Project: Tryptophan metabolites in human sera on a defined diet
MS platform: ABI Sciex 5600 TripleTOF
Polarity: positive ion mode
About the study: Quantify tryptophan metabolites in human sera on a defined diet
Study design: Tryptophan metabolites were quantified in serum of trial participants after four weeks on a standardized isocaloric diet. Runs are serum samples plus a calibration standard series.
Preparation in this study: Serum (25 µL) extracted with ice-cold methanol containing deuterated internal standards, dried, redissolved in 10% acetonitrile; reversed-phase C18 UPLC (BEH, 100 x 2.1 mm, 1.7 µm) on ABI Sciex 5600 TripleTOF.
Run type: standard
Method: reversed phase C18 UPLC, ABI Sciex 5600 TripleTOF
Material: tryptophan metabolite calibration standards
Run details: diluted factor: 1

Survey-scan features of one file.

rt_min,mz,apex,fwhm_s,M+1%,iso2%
10.93,156.906,1.1e2,21,-,-
10.93,137.977,1.0e2,41,-,-
10.93,225.283,9.8e1,18,-,-
10.93,83.056,7.9e1,32,-,-
10.93,144.080,7.8e1,44,-,-
10.93,123.054,7.2e1,28,-,-
10.93,100.120,6.5e1,37,-,-
10.93,96.052,5.3e1,34,-,-
10.96,122.976,2.1e2,41,-,-
10.96,131.963,1.0e2,34,-,-
10.96,105.964,1.0e2,11,-,-
10.96,167.090,9.0e1,30,-,-
10.96,119.098,7.4e1,53,-,-
10.96,177.075,6.3e1,18,-,-
10.96,123.127,5.2e1,46,-,-
10.96,105.079,4.2e1,44,-,-
11.00,269.167,2.2e2,11,-,-
11.00,109.110,2.1e2,37,-,-
11.00,84.051,2.0e2,9,-,-
11.00,118.972,1.9e2,16,-,-
11.00,172.010,1.7e2,28,-,-
11.00,151.127,1.6e2,18,-,-
11.00,121.039,9.8e1,44,-,-
11.04,225.985,1.7e2,34,-,-
11.04,373.268,1.6e2,21,-,-
11.04,309.243,1.5e2,25,-,-
11.04,133.112,1.3e2,11,-,-
11.04,262.889,1.2e2,39,-,-
11.04,218.132,1.0e2,16,-,-
11.04,181.950,9.9e1,39,-,-
11.04,350.296,9.6e1,21,-,-
11.04,86.948,8.2e1,44,-,-
11.08,201.031,6.0e1,25,-,-
11.08,113.070,5.8e1,23,-,-
11.16,75.951,7.7e1,124,-,-
11.16,159.166,5.8e1,25,-,-
11.19,221.179,2.3e2,14,-,-
11.19,313.182,2.3e2,39,-,-
11.19,275.194,2.2e2,21,-,-
11.19,243.911,2.1e2,21,-,-
